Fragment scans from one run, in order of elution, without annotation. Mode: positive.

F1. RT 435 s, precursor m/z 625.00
358.2274 / 100; 491.2365 / 45; 441.3725 / 35; 423.3619 / 27; 359.2322 / 21; 599.3940 / 17; 228.2690 / 13; 342.1964 / 13; 442.3760 / 11; 492.2401 / 10; 424.3655 / 8; 617.4044 / 8; 600.3978 / 6; 343.2015 / 6; 405.3518 / 4; 581.3834 / 4; 605.4412 / 3; 360.2357 / 3; 237.1128 / 3; 618.4072 / 3; 254.1903 / 3; 203.1795 / 2

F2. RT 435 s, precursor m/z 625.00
358.2279 / 100; 359.2315 / 23; 491.2368 / 18; 441.3728 / 15; 423.3618 / 12; 228.2688 / 10; 599.3942 / 7; 342.1965 / 7; 442.3761 / 5; 492.2398 / 4; 343.2017 / 4; 424.3658 / 3; 617.4041 / 3; 600.3975 / 3

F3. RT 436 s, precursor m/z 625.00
358.2277 / 100; 359.2310 / 19; 491.2369 / 11; 228.2688 / 11; 441.3729 / 9; 423.3621 / 7; 342.1964 / 6; 599.3940 / 4; 343.2020 / 3; 442.3757 / 3; 492.2400 / 2; 424.3655 / 2

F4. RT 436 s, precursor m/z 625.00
358.2276 / 100; 359.2310 / 22; 228.2690 / 13; 491.2373 / 9; 441.3730 / 7; 342.1966 / 6; 423.3620 / 5; 599.3940 / 3; 343.2022 / 3; 360.2366 / 2; 236.1432 / 2; 229.2725 / 2

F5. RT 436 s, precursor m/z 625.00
358.2277 / 100; 359.2310 / 27; 228.2688 / 20; 491.2371 / 9; 342.1965 / 7; 441.3725 / 6; 423.3618 / 5; 236.1437 / 4; 431.2612 / 4; 358.4193 / 4; 343.2013 / 3; 242.2845 / 3; 229.2725 / 3; 599.3939 / 3; 254.1901 / 3; 360.2345 / 3; 286.2534 / 2; 298.2526 / 2; 221.1196 / 2

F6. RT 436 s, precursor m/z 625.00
358.2275 / 100; 359.2309 / 25; 228.2685 / 24; 431.2613 / 9; 491.2373 / 7; 236.1436 / 7; 242.2843 / 7; 342.1964 / 6; 441.3720 / 5; 254.1900 / 4; 423.3618 / 4; 505.3337 / 4; 286.2530 / 4; 229.2724 / 4; 343.2018 / 3; 298.2525 / 3; 221.1204 / 3; 358.4191 / 3; 266.1902 / 3; 222.1273 / 3; 279.0940 / 3; 360.2345 / 2

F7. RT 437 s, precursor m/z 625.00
358.2279 / 100; 228.2688 / 29; 359.2313 / 27; 431.2617 / 22; 242.2848 / 13; 236.1436 / 12; 505.3352 / 8; 286.2534 / 8; 495.1265 / 7; 298.2536 / 7; 254.1905 / 7; 266.1906 / 6; 491.2373 / 6; 342.1967 / 6; 617.3146 / 6; 221.1208 / 5; 511.1578 / 5; 222.1275 / 4; 84.9598 / 4; 229.2724 / 4; 201.0474 / 4; 432.2658 / 4

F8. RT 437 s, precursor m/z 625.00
358.2278 / 100; 431.2611 / 53; 228.2689 / 35; 495.1262 / 27; 359.2309 / 27; 505.3351 / 19; 242.2844 / 18; 236.1437 / 16; 298.2531 / 16; 286.2527 / 16; 617.3146 / 13; 266.1901 / 12; 254.1910 / 10; 511.1571 / 10; 411.1626 / 10; 432.2648 / 10; 84.9598 / 9; 201.0470 / 8; 279.0936 / 8; 284.2375 / 8; 280.2053 / 8; 222.1276 / 7

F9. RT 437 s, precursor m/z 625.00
431.2613 / 100; 358.2277 / 88; 495.1260 / 71; 505.3340 / 38; 228.2691 / 34; 298.2532 / 29; 286.2527 / 28; 359.2319 / 24; 617.3135 / 22; 411.1625 / 22; 236.1435 / 20; 266.1901 / 20; 432.2643 / 19; 180.1384 / 18; 242.2844 / 17; 511.1587 / 15; 84.9598 / 15; 284.2373 / 15; 496.1303 / 15; 254.1904 / 15; 280.2068 / 14; 201.0469 / 14

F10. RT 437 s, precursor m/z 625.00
431.2617 / 100; 495.1264 / 79; 358.2273 / 45; 505.3347 / 41; 298.2531 / 28; 286.2534 / 26; 180.1391 / 25; 411.1627 / 23; 432.2656 / 19; 617.3156 / 17; 496.1305 / 17; 228.2690 / 16; 266.1905 / 16; 511.1591 / 15; 359.2321 / 14; 84.9601 / 14; 152.1440 / 13; 254.1908 / 12; 280.2062 / 12; 279.0939 / 12; 320.2210 / 12; 284.2380 / 12

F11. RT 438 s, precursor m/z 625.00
431.2613 / 100; 495.1260 / 75; 505.3345 / 47; 358.2271 / 30; 298.2529 / 28; 180.1389 / 26; 286.2530 / 23; 432.2649 / 20; 411.1619 / 19; 496.1301 / 16; 266.1904 / 14; 152.1438 / 13; 84.9598 / 13; 280.2083 / 12; 320.2192 / 12; 511.1575 / 12; 284.2377 / 10; 201.0466 / 10; 617.3137 / 10; 279.0936 / 10; 254.1911 / 10; 506.3391 / 9

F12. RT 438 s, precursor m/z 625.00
431.2616 / 100; 495.1266 / 59; 505.3351 / 50; 298.2534 / 24; 286.2540 / 24; 180.1386 / 23; 358.2274 / 21; 432.2647 / 20; 411.1628 / 15; 496.1302 / 13; 266.1905 / 13; 320.2201 / 12; 279.0941 / 11; 152.1439 / 11; 84.9599 / 11; 201.0465 / 10; 506.3387 / 10; 511.1574 / 9; 280.2075 / 9; 284.2377 / 9; 459.2217 / 8; 254.1908 / 8

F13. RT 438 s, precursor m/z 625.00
431.2614 / 100; 505.3343 / 52; 495.1264 / 39; 286.2534 / 20; 298.2532 / 19; 432.2649 / 18; 358.2269 / 16; 180.1384 / 16; 506.3370 / 10; 411.1628 / 10; 84.9599 / 10; 266.1908 / 9; 201.0469 / 9; 284.2368 / 9; 496.1307 / 8; 279.0941 / 8; 320.2198 / 8; 423.3626 / 8; 280.2068 / 8; 152.1439 / 8; 441.3716 / 7; 268.2059 / 7

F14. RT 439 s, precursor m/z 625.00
431.2613 / 100; 505.3349 / 59; 495.1266 / 23; 432.2647 / 20; 286.2530 / 19; 298.2530 / 17; 358.2261 / 13; 506.3376 / 13; 84.9600 / 10; 279.0930 / 9; 180.1381 / 9; 262.1772 / 8; 266.1911 / 8; 201.0477 / 7; 280.2069 / 7; 357.2014 / 7; 284.2371 / 6; 411.1643 / 6; 228.1395 / 6; 423.3612 / 6; 254.1907 / 6; 441.3737 / 6

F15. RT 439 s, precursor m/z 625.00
431.2613 / 100; 505.3347 / 64; 432.2645 / 20; 286.2533 / 17; 506.3382 / 15; 298.2532 / 15; 262.1774 / 14; 358.2267 / 11; 495.1249 / 11; 201.0471 / 10; 84.9603 / 9; 266.1901 / 8; 279.0933 / 8; 228.1384 / 8; 280.2066 / 7; 357.2046 / 7; 284.2380 / 7; 617.3123 / 7; 497.3638 / 6; 282.2217 / 6; 268.2066 / 5; 180.1383 / 5

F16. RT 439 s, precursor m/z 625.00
431.2614 / 100; 505.3345 / 71; 432.2653 / 22; 262.1774 / 19; 506.3384 / 16; 286.2536 / 15; 298.2531 / 13; 617.3156 / 11; 358.2262 / 11; 84.9602 / 9; 279.0941 / 9; 201.0465 / 8; 266.1915 / 7; 357.2025 / 7; 280.2065 / 7; 497.3630 / 7; 228.1386 / 7; 284.2381 / 6; 268.2063 / 6; 429.2163 / 5; 495.1269 / 5; 601.3172 / 5

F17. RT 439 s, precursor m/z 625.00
431.2613 / 100; 505.3348 / 77; 262.1775 / 22; 432.2650 / 21; 506.3383 / 17; 286.2529 / 14; 298.2531 / 13; 617.3153 / 12; 84.9596 / 9; 357.2037 / 9; 358.2254 / 8; 266.1907 / 8; 280.2070 / 8; 429.2176 / 8; 201.0470 / 7; 497.3622 / 7; 279.0941 / 6; 228.1387 / 6; 284.2372 / 6; 268.2060 / 6; 569.2015 / 5; 282.2221 / 5

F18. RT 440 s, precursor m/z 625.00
431.2612 / 100; 505.3344 / 88; 262.1775 / 21; 506.3375 / 20; 432.2646 / 19; 286.2538 / 15; 617.3143 / 14; 298.2532 / 13; 357.2024 / 9; 201.0464 / 9; 279.0939 / 8; 84.9601 / 8; 358.2243 / 8; 284.2371 / 7; 597.2890 / 7; 280.2057 / 7; 569.2012 / 7; 266.1901 / 7; 268.2070 / 7; 429.2186 / 6; 207.0668 / 6; 450.2538 / 5

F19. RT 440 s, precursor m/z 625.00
505.3348 / 100; 431.2614 / 97; 506.3377 / 23; 432.2651 / 19; 262.1781 / 17; 286.2535 / 13; 617.3143 / 13; 298.2530 / 13; 597.2897 / 9; 84.9603 / 9; 357.2032 / 9; 569.2020 / 9; 201.0470 / 8; 279.0932 / 8; 268.2063 / 8; 358.2260 / 8; 272.2565 / 7; 280.2069 / 7; 266.1903 / 7; 447.2108 / 7; 300.2686 / 6; 560.2474 / 6

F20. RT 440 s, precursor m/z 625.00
505.3347 / 100; 431.2613 / 78; 506.3377 / 22; 432.2640 / 15; 286.2530 / 14; 298.2534 / 12; 262.1776 / 10; 597.2878 / 10; 617.3129 / 9; 569.2006 / 9; 447.2116 / 8; 300.2695 / 8; 272.2580 / 8; 84.9599 / 7; 357.2040 / 7; 266.1913 / 7; 358.2256 / 7; 268.2059 / 7; 201.0469 / 6; 280.2055 / 6; 279.0952 / 6; 560.2491 / 6

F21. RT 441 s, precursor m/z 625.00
505.3349 / 100; 431.2617 / 66; 506.3381 / 25; 432.2642 / 12; 286.2531 / 12; 298.2534 / 12; 597.2895 / 11; 569.2007 / 10; 447.2110 / 9; 511.1581 / 9; 300.2688 / 8; 84.9599 / 7; 272.2569 / 7; 279.0940 / 7; 357.2034 / 7; 617.3149 / 7; 268.2069 / 7; 262.1773 / 7; 280.2062 / 6; 266.1911 / 6; 201.0465 / 6; 560.2473 / 5

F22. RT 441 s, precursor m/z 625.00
505.3351 / 100; 431.2618 / 52; 506.3386 / 24; 511.1581 / 22; 286.2532 / 10; 298.2532 / 10; 432.2647 / 10; 597.2883 / 9; 569.2001 / 7; 300.2681 / 7; 357.2033 / 7; 447.2101 / 7; 265.1069 / 7; 84.9599 / 7; 280.2068 / 6; 268.2064 / 6; 279.0941 / 6; 207.0661 / 6; 201.0471 / 6; 266.1914 / 5; 560.2488 / 5; 617.3140 / 5

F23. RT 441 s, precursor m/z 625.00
505.3350 / 100; 511.1573 / 54; 431.2614 / 41; 506.3385 / 24; 512.1608 / 13; 265.1075 / 11; 298.2531 / 9; 286.2529 / 9; 207.0660 / 9; 597.2889 / 9; 432.2639 / 8; 357.2032 / 8; 149.0234 / 7; 569.1984 / 6; 84.9596 / 6; 279.0935 / 6; 300.2683 / 6; 201.0470 / 6; 447.2110 / 5; 268.2058 / 5; 560.2486 / 5; 280.2061 / 5

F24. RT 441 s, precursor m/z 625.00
511.1577 / 100; 505.3346 / 94; 431.2616 / 31; 512.1609 / 25; 506.3378 / 21; 265.1075 / 17; 207.0656 / 11; 149.0236 / 11; 597.2875 / 8; 357.2036 / 8; 286.2528 / 8; 355.0807 / 8; 298.2532 / 8; 471.1653 / 7; 189.0552 / 7; 432.2650 / 6; 297.0399 / 6; 569.2008 / 5; 84.9599 / 5; 321.1347 / 5; 279.0941 / 5; 268.2068 / 5

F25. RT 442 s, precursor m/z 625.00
511.1574 / 100; 505.3348 / 57; 512.1609 / 26; 431.2618 / 16; 265.1075 / 16; 506.3383 / 14; 207.0657 / 11; 149.0236 / 9; 355.0817 / 8; 471.1657 / 7; 189.0556 / 7; 297.0399 / 6; 357.2041 / 6; 321.1343 / 5; 597.2891 / 4; 513.1653 / 4; 286.2533 / 4; 298.2533 / 4; 413.1234 / 4; 266.1910 / 3; 432.2666 / 3; 84.9597 / 3

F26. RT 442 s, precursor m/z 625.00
511.1576 / 100; 505.3351 / 45; 512.1613 / 25; 265.1072 / 14; 207.0658 / 11; 506.3386 / 10; 431.2611 / 10; 149.0236 / 9; 355.0814 / 9; 471.1650 / 8; 189.0551 / 7; 297.0399 / 7; 321.1346 / 6; 513.1638 / 4; 357.2035 / 4; 413.1236 / 4; 286.2536 / 4; 298.2531 / 3; 597.2899 / 3; 511.3864 / 3; 84.9601 / 2; 279.0939 / 2

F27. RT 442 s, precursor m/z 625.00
511.1579 / 100; 505.3351 / 41; 512.1613 / 25; 265.1078 / 15; 207.0656 / 11; 506.3390 / 10; 149.0235 / 9; 355.0821 / 9; 471.1657 / 8; 189.0550 / 7; 431.2619 / 7; 321.1344 / 7; 297.0399 / 6; 513.1640 / 4; 413.1241 / 4; 357.2036 / 3; 286.2534 / 3; 511.3866 / 3; 298.2539 / 3; 279.0945 / 2; 266.1921 / 2

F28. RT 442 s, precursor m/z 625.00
511.1575 / 100; 505.3347 / 45; 512.1611 / 25; 265.1074 / 15; 506.3383 / 11; 207.0653 / 10; 355.0815 / 9; 149.0233 / 9; 471.1654 / 8; 321.1347 / 7; 189.0549 / 7; 297.0394 / 6; 431.2614 / 5; 513.1644 / 5; 413.1228 / 4; 286.2531 / 3; 511.3862 / 3; 298.2528 / 3; 279.0939 / 3; 357.2043 / 3; 84.9598 / 2; 266.1907 / 2

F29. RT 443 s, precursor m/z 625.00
511.1575 / 100; 505.3347 / 54; 512.1612 / 24; 265.1073 / 15; 506.3381 / 13; 207.0657 / 11; 149.0236 / 9; 355.0812 / 8; 471.1656 / 7; 321.1341 / 7; 189.0547 / 7; 297.0396 / 6; 431.2610 / 5; 286.2537 / 4; 513.1639 / 4; 222.1279 / 4; 413.1234 / 4; 298.2532 / 3; 201.0470 / 3; 84.9594 / 3; 511.3862 / 3; 357.2040 / 3

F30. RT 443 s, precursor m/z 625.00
511.1573 / 100; 505.3347 / 84; 512.1606 / 23; 506.3382 / 20; 265.1073 / 16; 207.0657 / 11; 222.1279 / 11; 149.0236 / 10; 355.0808 / 8; 471.1654 / 8; 321.1339 / 7; 189.0553 / 7; 431.2608 / 6; 286.2532 / 6; 297.0396 / 6; 298.2534 / 5; 201.0473 / 4; 279.0934 / 4; 84.9600 / 4; 513.1632 / 4; 413.1232 / 4; 280.2063 / 4

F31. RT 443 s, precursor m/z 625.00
505.3348 / 100; 511.1577 / 83; 506.3380 / 24; 222.1281 / 20; 512.1615 / 19; 265.1072 / 15; 207.0655 / 11; 149.0237 / 8; 286.2539 / 8; 298.2534 / 7; 355.0815 / 6; 471.1664 / 6; 431.2606 / 6; 84.9602 / 6; 189.0552 / 5; 321.1357 / 5; 279.0942 / 5; 280.2056 / 5; 201.0472 / 5; 297.0404 / 5; 549.3605 / 4; 268.2062 / 4

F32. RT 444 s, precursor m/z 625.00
505.3347 / 100; 511.1574 / 67; 222.1282 / 30; 506.3384 / 24; 512.1608 / 16; 265.1072 / 12; 207.0656 / 10; 286.2536 / 8; 149.0233 / 7; 298.2527 / 7; 207.1034 / 6; 280.2064 / 6; 84.9601 / 6; 223.1313 / 6; 279.0938 / 6; 431.2609 / 5; 549.3602 / 5; 201.0469 / 5; 268.2065 / 5; 355.0814 / 4; 471.1665 / 4; 503.2464 / 4

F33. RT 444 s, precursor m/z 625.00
505.3344 / 100; 511.1576 / 82; 222.1281 / 40; 506.3381 / 24; 512.1609 / 19; 265.1072 / 14; 207.0653 / 11; 149.0236 / 10; 286.2539 / 8; 223.1311 / 7; 298.2537 / 7; 207.1039 / 7; 355.0816 / 6; 279.0935 / 6; 549.3610 / 6; 84.9598 / 6; 280.2058 / 5; 189.0548 / 5; 471.1656 / 5; 268.2068 / 5; 201.0472 / 5; 431.2595 / 4

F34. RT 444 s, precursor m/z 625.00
511.1572 / 100; 505.3347 / 79; 222.1278 / 39; 512.1609 / 25; 506.3376 / 19; 265.1073 / 15; 207.0658 / 11; 149.0234 / 10; 355.0811 / 9; 223.1311 / 7; 189.0552 / 7; 207.1043 / 6; 471.1655 / 6; 286.2535 / 6; 298.2537 / 6; 297.0403 / 6; 280.2066 / 5; 279.0936 / 5; 201.0462 / 5; 549.3604 / 5; 84.9603 / 5; 268.2063 / 4

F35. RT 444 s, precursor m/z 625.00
511.1574 / 100; 505.3348 / 50; 222.1280 / 27; 512.1612 / 26; 265.1070 / 13; 506.3382 / 12; 207.0655 / 11; 149.0234 / 9; 355.0811 / 8; 471.1654 / 7; 189.0553 / 7; 297.0392 / 6; 522.3044 / 6; 207.1044 / 5; 453.1154 / 5; 223.1315 / 5; 513.1643 / 4; 298.2538 / 4; 413.1237 / 4; 286.2532 / 4; 549.3610 / 4; 84.9602 / 3

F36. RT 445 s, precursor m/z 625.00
511.1589 / 100; 505.3359 / 35; 512.1628 / 26; 222.1282 / 22; 265.1076 / 13; 207.0660 / 11; 355.0822 / 9; 149.0237 / 9; 471.1663 / 8; 84.9598 / 8; 506.3398 / 8; 189.0556 / 7; 297.0406 / 6; 522.3052 / 5; 413.1243 / 4; 453.1166 / 4; 513.1655 / 4; 223.1325 / 4; 207.1043 / 3; 286.2541 / 3; 549.3624 / 3; 298.2533 / 3

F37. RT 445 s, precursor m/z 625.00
511.1576 / 100; 505.3351 / 27; 512.1611 / 25; 222.1279 / 16; 265.1074 / 13; 207.0657 / 10; 149.0235 / 10; 355.0814 / 9; 471.1659 / 8; 189.0549 / 7; 297.0400 / 7; 506.3382 / 7; 453.1156 / 5; 522.3038 / 5; 413.1236 / 4; 513.1635 / 4; 298.2535 / 3; 549.3610 / 3; 511.3863 / 3; 286.2532 / 3; 207.1034 / 3; 223.1310 / 3

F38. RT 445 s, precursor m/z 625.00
511.1573 / 100; 512.1608 / 24; 505.3349 / 23; 265.1071 / 13; 222.1282 / 12; 207.0655 / 10; 149.0235 / 10; 355.0815 / 9; 471.1648 / 7; 189.0550 / 7; 297.0394 / 6; 506.3372 / 5; 453.1149 / 5; 413.1234 / 4; 513.1631 / 4; 522.3030 / 4; 549.3604 / 3; 511.3859 / 3; 286.2535 / 3; 298.2527 / 2; 84.9601 / 2; 207.1037 / 2

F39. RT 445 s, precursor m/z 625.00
511.1575 / 100; 512.1608 / 26; 505.3348 / 23; 265.1075 / 12; 207.0658 / 10; 222.1279 / 10; 149.0235 / 9; 355.0819 / 9; 471.1652 / 7; 189.0551 / 6; 297.0395 / 6; 506.3380 / 5; 453.1154 / 5; 413.1233 / 4; 513.1637 / 4; 549.3611 / 4; 286.2533 / 3; 522.3038 / 3; 298.2530 / 3; 511.3859 / 3; 201.0466 / 2; 84.9598 / 2

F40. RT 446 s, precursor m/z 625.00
511.1574 / 100; 505.3351 / 25; 512.1609 / 25; 265.1073 / 12; 207.0656 / 10; 149.0236 / 9; 222.1279 / 8; 355.0814 / 8; 471.1650 / 7; 189.0550 / 6; 506.3376 / 6; 297.0398 / 6; 549.3615 / 5; 453.1159 / 4; 413.1241 / 4; 513.1641 / 4; 286.2528 / 4; 298.2538 / 3; 84.9598 / 3; 266.1905 / 3; 279.0936 / 3; 333.1694 / 3

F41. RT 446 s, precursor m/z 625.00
511.1576 / 100; 505.3344 / 31; 512.1606 / 23; 265.1073 / 13; 207.0659 / 12; 149.0235 / 10; 333.1694 / 10; 222.1279 / 9; 355.0818 / 8; 506.3384 / 7; 549.3604 / 7; 429.1892 / 7; 209.1177 / 7; 471.1654 / 7; 189.0558 / 6; 286.2539 / 6; 297.0400 / 6; 298.2534 / 5; 413.1239 / 4; 84.9598 / 4; 453.1154 / 4; 513.1654 / 4

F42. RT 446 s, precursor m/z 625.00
511.1574 / 100; 505.3340 / 43; 333.1676 / 29; 512.1606 / 25; 209.1178 / 18; 265.1077 / 13; 207.0656 / 12; 149.0237 / 12; 429.1887 / 11; 549.3597 / 10; 222.1281 / 10; 506.3385 / 9; 252.1760 / 8; 286.2527 / 7; 201.0464 / 7; 84.9601 / 7; 298.2535 / 7; 279.0939 / 7; 237.1132 / 7; 355.0818 / 7; 189.0553 / 6; 266.1916 / 6

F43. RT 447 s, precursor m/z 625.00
511.1577 / 100; 333.1680 / 62; 505.3344 / 52; 209.1178 / 39; 512.1613 / 24; 252.1756 / 16; 429.1888 / 16; 149.0233 / 15; 207.0662 / 15; 549.3613 / 14; 265.1075 / 14; 237.1129 / 14; 222.1282 / 13; 286.2539 / 11; 506.3381 / 10; 279.0948 / 10; 334.1709 / 10; 201.0476 / 10; 298.2534 / 9; 84.9596 / 9; 266.1909 / 8; 280.2067 / 7

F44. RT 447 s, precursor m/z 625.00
511.1578 / 100; 333.1675 / 90; 209.1178 / 55; 505.3348 / 51; 252.1752 / 28; 512.1620 / 25; 237.1125 / 21; 549.3609 / 18; 207.0655 / 17; 222.1284 / 16; 429.1886 / 16; 149.0237 / 15; 334.1710 / 14; 265.1074 / 14; 286.2531 / 12; 84.9599 / 11; 506.3384 / 11; 298.2533 / 11; 279.0929 / 10; 201.0469 / 10; 355.1514 / 9; 280.2060 / 9

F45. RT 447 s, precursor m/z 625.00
511.1570 / 100; 333.1673 / 94; 209.1173 / 57; 505.3346 / 46; 252.1745 / 36; 512.1608 / 25; 237.1124 / 21; 222.1277 / 18; 265.1073 / 16; 549.3604 / 16; 207.0657 / 16; 334.1712 / 15; 149.0234 / 15; 429.1879 / 12; 286.2531 / 10; 84.9598 / 10; 298.2523 / 10; 506.3368 / 10; 201.0474 / 9; 355.1491 / 9; 210.1219 / 9; 349.1347 / 8

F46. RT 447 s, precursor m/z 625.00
511.1578 / 100; 333.1680 / 72; 209.1175 / 43; 252.1752 / 37; 505.3354 / 35; 512.1615 / 24; 222.1279 / 22; 237.1125 / 17; 265.1078 / 14; 207.0660 / 14; 549.3607 / 14; 149.0235 / 14; 334.1713 / 12; 298.2538 / 9; 84.9598 / 9; 279.0942 / 9; 201.0473 / 8; 286.2531 / 8; 355.0817 / 8; 253.1775 / 8; 429.1886 / 8; 506.3387 / 7

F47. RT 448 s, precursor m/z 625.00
511.1576 / 100; 333.1673 / 46; 252.1750 / 37; 209.1174 / 30; 505.3341 / 26; 222.1282 / 24; 512.1607 / 23; 265.1070 / 14; 149.0234 / 13; 207.0658 / 13; 237.1132 / 12; 549.3603 / 11; 279.0943 / 9; 84.9603 / 8; 201.0470 / 8; 355.0806 / 8; 298.2538 / 8; 286.2536 / 7; 334.1708 / 7; 253.1772 / 7; 266.1904 / 7; 453.1176 / 7

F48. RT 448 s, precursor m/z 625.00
511.1569 / 100; 252.1745 / 34; 333.1675 / 31; 222.1278 / 26; 505.3341 / 23; 512.1602 / 23; 209.1174 / 20; 265.1068 / 13; 549.3600 / 12; 207.0653 / 12; 149.0233 / 12; 84.9598 / 8; 286.2520 / 8; 266.1905 / 8; 355.0809 / 8; 298.2523 / 7; 279.0931 / 7; 453.1145 / 7; 237.1123 / 7; 253.1778 / 7; 280.2073 / 7; 189.0551 / 6

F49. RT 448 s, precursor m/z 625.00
511.1573 / 100; 252.1747 / 31; 222.1283 / 29; 512.1605 / 23; 505.3340 / 23; 333.1687 / 18; 265.1077 / 14; 207.0654 / 13; 209.1172 / 13; 149.0236 / 12; 549.3610 / 11; 298.2535 / 9; 201.0474 / 9; 266.1910 / 9; 355.0818 / 9; 286.2531 / 8; 84.9599 / 8; 503.3174 / 8; 429.2455 / 7; 347.2671 / 7; 279.0939 / 7; 453.1148 / 7

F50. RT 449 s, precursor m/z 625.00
511.1572 / 100; 222.1279 / 35; 252.1747 / 30; 505.3339 / 26; 512.1609 / 24; 265.1082 / 15; 549.3602 / 14; 207.0651 / 13; 503.3176 / 12; 266.1906 / 12; 298.2535 / 12; 149.0232 / 12; 429.2461 / 12; 333.1696 / 12; 84.9597 / 11; 347.2666 / 11; 201.0471 / 11; 279.0938 / 10; 286.2533 / 10; 373.1997 / 9; 593.3857 / 9; 300.2680 / 9

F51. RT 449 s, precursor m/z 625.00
511.1573 / 100; 222.1277 / 43; 252.1751 / 36; 505.3335 / 32; 512.1616 / 23; 503.3190 / 21; 429.2451 / 18; 549.3606 / 18; 266.1907 / 16; 265.1069 / 16; 207.0661 / 16; 149.0241 / 16; 298.2520 / 15; 84.9599 / 15; 347.2663 / 15; 201.0465 / 15; 300.2684 / 14; 286.2529 / 13; 373.1983 / 13; 279.0931 / 12; 593.3862 / 12; 359.2668 / 11

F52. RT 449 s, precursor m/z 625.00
511.1581 / 100; 222.1280 / 54; 505.3343 / 43; 252.1749 / 42; 503.3192 / 39; 429.2458 / 33; 201.0465 / 28; 549.3605 / 27; 84.9600 / 27; 298.2535 / 26; 279.0934 / 26; 359.2672 / 24; 286.2533 / 24; 300.2695 / 23; 512.1618 / 22; 593.3862 / 22; 266.1909 / 21; 265.1080 / 20; 207.0662 / 20; 373.2005 / 19; 149.0239 / 19; 547.2738 / 19

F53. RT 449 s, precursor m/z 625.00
511.1581 / 100; 503.3185 / 84; 222.1276 / 76; 429.2469 / 71; 252.1751 / 71; 505.3349 / 64; 298.2540 / 49; 84.9597 / 48; 359.2670 / 47; 300.2696 / 45; 549.3621 / 43; 286.2532 / 42; 201.0466 / 41; 593.3868 / 40; 279.0932 / 37; 266.1906 / 35; 265.1079 / 33; 280.2067 / 32; 547.2742 / 32; 228.0843 / 29; 149.0240 / 28; 207.0655 / 27

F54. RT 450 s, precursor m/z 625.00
503.3184 / 100; 252.1757 / 83; 429.2456 / 76; 505.3337 / 60; 222.1277 / 56; 228.0844 / 54; 84.9599 / 53; 298.2534 / 50; 511.1576 / 49; 201.0468 / 48; 593.3868 / 46; 286.2524 / 45; 300.2681 / 42; 279.0934 / 42; 266.1898 / 37; 549.3597 / 36; 359.2672 / 36; 280.2054 / 32; 256.2066 / 29; 268.2053 / 28; 254.1913 / 28; 265.1082 / 27

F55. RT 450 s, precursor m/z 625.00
503.3183 / 100; 252.1752 / 83; 429.2452 / 76; 228.0844 / 59; 505.3329 / 50; 84.9601 / 49; 279.0945 / 43; 300.2694 / 43; 298.2528 / 43; 201.0477 / 42; 286.2525 / 42; 593.3860 / 39; 222.1283 / 33; 280.2067 / 32; 268.2065 / 31; 549.3608 / 29; 254.1907 / 28; 266.1898 / 27; 207.0664 / 27; 98.9839 / 25; 248.1440 / 25; 265.1077 / 24

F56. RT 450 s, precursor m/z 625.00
503.3195 / 100; 252.1757 / 68; 228.0843 / 62; 429.2459 / 60; 84.9600 / 40; 300.2698 / 38; 298.2539 / 37; 505.3337 / 37; 201.0467 / 37; 593.3859 / 34; 286.2535 / 34; 279.0934 / 34; 268.2070 / 32; 98.9852 / 26; 266.1902 / 24; 280.2057 / 24; 248.1436 / 24; 549.3607 / 21; 254.1912 / 21; 207.0668 / 20; 222.1278 / 20; 282.2230 / 19

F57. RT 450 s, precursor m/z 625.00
503.3187 / 100; 252.1750 / 65; 228.0847 / 58; 429.2454 / 51; 84.9598 / 38; 298.2531 / 33; 505.3337 / 31; 593.3878 / 31; 201.0469 / 29; 268.2055 / 29; 286.2531 / 29; 300.2692 / 27; 279.0931 / 26; 280.2065 / 25; 504.3236 / 23; 266.1909 / 23; 98.9839 / 23; 248.1439 / 19; 601.3013 / 18; 254.1905 / 18; 282.2234 / 18; 284.2374 / 18

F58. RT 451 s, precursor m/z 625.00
503.3187 / 100; 228.0845 / 55; 252.1748 / 52; 429.2458 / 49; 84.9599 / 38; 268.2065 / 36; 505.3326 / 33; 593.3882 / 33; 279.0936 / 32; 201.0469 / 32; 298.2529 / 31; 286.2535 / 28; 300.2691 / 26; 266.1912 / 23; 280.2068 / 22; 504.3216 / 21; 98.9842 / 18; 312.2692 / 17; 457.1675 / 16; 248.1430 / 15; 333.2050 / 15; 601.3013 / 15

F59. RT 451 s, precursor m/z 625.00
503.3188 / 100; 252.1754 / 46; 429.2457 / 40; 228.0848 / 40; 84.9599 / 34; 201.0473 / 32; 268.2061 / 32; 298.2542 / 32; 279.0946 / 31; 286.2538 / 29; 593.3861 / 29; 505.3317 / 28; 429.1887 / 28; 300.2682 / 27; 266.1916 / 23; 504.3237 / 22; 280.2071 / 20; 312.2693 / 18; 282.2221 / 17; 601.3033 / 16; 357.1693 / 16; 284.2383 / 16

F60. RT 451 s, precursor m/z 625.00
503.3190 / 100; 429.2468 / 35; 429.1883 / 33; 268.2061 / 31; 84.9604 / 31; 252.1754 / 31; 279.0936 / 30; 201.0468 / 30; 298.2527 / 27; 300.2687 / 26; 228.0851 / 25; 593.3873 / 25; 505.3330 / 25; 280.2069 / 20; 266.1914 / 19; 504.3235 / 19; 286.2526 / 19; 357.1714 / 17; 312.2701 / 16; 284.2379 / 14; 256.2074 / 14; 282.2225 / 14

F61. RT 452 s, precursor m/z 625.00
503.3183 / 100; 429.1887 / 45; 84.9596 / 33; 201.0473 / 31; 429.2448 / 30; 279.0945 / 29; 505.3328 / 29; 268.2068 / 28; 300.2688 / 28; 298.2531 / 28; 252.1759 / 28; 593.3865 / 28; 286.2533 / 23; 266.1901 / 23; 280.2054 / 22; 357.1673 / 21; 504.3242 / 20; 228.0849 / 18; 256.2064 / 16; 601.3047 / 15; 333.2064 / 15; 284.2373 / 15

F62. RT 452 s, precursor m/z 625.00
503.3190 / 100; 429.1888 / 47; 84.9599 / 34; 300.2684 / 32; 268.2071 / 30; 201.0467 / 29; 298.2542 / 29; 279.0936 / 28; 593.3873 / 27; 429.2473 / 26; 505.3321 / 26; 266.1904 / 24; 357.1689 / 24; 286.2529 / 23; 591.2546 / 23; 280.2069 / 21; 504.3218 / 20; 252.1746 / 19; 312.2691 / 17; 256.2065 / 16; 91.0548 / 15; 236.1441 / 15

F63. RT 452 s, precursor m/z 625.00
84.9598 / 100; 503.3198 / 87; 591.2572 / 38; 429.1884 / 35; 279.0938 / 35; 201.0468 / 29; 300.2695 / 28; 298.2542 / 25; 505.3342 / 25; 91.0542 / 23; 268.2069 / 23; 593.3915 / 23; 266.1902 / 23; 286.2541 / 22; 357.1671 / 19; 81.0706 / 19; 280.2056 / 17; 236.1455 / 17; 95.0863 / 16; 504.3230 / 16; 256.2066 / 16; 284.2386 / 15

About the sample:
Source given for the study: cover crops
Study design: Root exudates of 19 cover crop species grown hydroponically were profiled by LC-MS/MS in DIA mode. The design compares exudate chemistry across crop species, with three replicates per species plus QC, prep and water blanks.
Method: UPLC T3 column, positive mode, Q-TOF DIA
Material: root exudate
Setting: hydroponic
Project: CoverCrop RootExudates LCMS/MS DIA
MassIVE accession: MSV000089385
